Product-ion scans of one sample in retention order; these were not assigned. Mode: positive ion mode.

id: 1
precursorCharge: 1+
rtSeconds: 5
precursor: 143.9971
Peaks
72.081 : 0.05
84.960 : 1.00
100.112 : 0.30
102.970 : 0.13
114.115 : 0.15
122.019 : 0.11
$$$$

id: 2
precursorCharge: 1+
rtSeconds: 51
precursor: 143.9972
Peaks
79.018 : 0.04
84.960 : 1.00
100.112 : 0.12
102.970 : 0.13
114.115 : 0.08
122.020 : 0.06
$$$$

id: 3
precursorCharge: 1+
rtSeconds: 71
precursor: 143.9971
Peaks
84.960 : 1.00
100.112 : 0.10
102.970 : 0.14
114.115 : 0.08
122.019 : 0.06
$$$$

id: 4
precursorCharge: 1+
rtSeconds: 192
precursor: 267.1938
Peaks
58.066 : 0.11
67.055 : 0.06
71.049 : 0.10
81.070 : 0.11
83.086 : 0.05
85.065 : 0.06
91.891 : 0.06
93.070 : 0.07
95.086 : 0.13
97.065 : 0.16
99.081 : 0.06
105.070 : 0.08
107.086 : 0.13
109.065 : 0.06
109.101 : 0.09
111.081 : 0.11
113.060 : 0.09
117.070 : 0.07
119.086 : 0.08
121.101 : 0.16
123.081 : 0.14
125.097 : 0.07
133.102 : 0.07
135.117 : 0.16
137.097 : 0.09
145.101 : 0.09
147.117 : 0.06
178.123 : 0.06
209.118 : 0.06
226.146 : 0.08
237.197 : 0.09
245.106 : 0.05
249.185 : 0.06
250.253 : 0.07
251.165 : 0.06
267.193 : 1.00
$$$$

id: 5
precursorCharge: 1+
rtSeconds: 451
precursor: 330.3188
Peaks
61.011 : 0.31
71.086 : 0.22
75.026 : 0.19
78.037 : 0.48
79.021 : 0.29
84.073 : 0.17
93.037 : 0.36
95.016 : 0.65
117.073 : 0.39
131.089 : 0.46
147.084 : 0.21
169.086 : 0.30
226.879 : 0.44
244.890 : 0.27
266.874 : 0.36
268.755 : 0.18
284.884 : 0.31
287.145 : 0.29
313.292 : 0.42
330.319 : 1.00
$$$$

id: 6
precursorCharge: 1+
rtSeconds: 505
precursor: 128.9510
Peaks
77.999 : 0.16
86.007 : 0.07
87.004 : 1.00
88.953 : 0.05
96.009 : 0.07
113.964 : 0.55
$$$$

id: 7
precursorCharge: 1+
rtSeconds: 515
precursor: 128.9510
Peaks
74.097 : 0.06
77.999 : 0.17
84.081 : 0.05
86.007 : 0.08
87.004 : 1.00
88.953 : 0.08
96.009 : 0.11
113.964 : 0.53
$$$$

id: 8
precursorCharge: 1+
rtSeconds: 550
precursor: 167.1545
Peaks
84.960 : 1.00
102.970 : 0.13
125.987 : 0.05
143.997 : 0.05
167.155 : 0.19
$$$$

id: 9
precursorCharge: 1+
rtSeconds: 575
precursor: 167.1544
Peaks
84.960 : 1.00
102.970 : 0.14
125.987 : 0.06
143.997 : 0.05
167.154 : 0.15
$$$$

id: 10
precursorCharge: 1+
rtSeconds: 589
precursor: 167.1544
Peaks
84.960 : 1.00
102.970 : 0.14
125.987 : 0.05
143.997 : 0.04
167.155 : 0.15
$$$$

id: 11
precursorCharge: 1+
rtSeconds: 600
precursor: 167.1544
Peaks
84.960 : 1.00
102.970 : 0.12
125.986 : 0.06
143.997 : 0.05
167.154 : 0.12
$$$$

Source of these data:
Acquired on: Q Exactive
Study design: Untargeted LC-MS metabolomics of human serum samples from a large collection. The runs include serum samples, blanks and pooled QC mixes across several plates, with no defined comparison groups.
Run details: run type: blank
Title: U19 T1000 Serum Untargeted Metabolomics
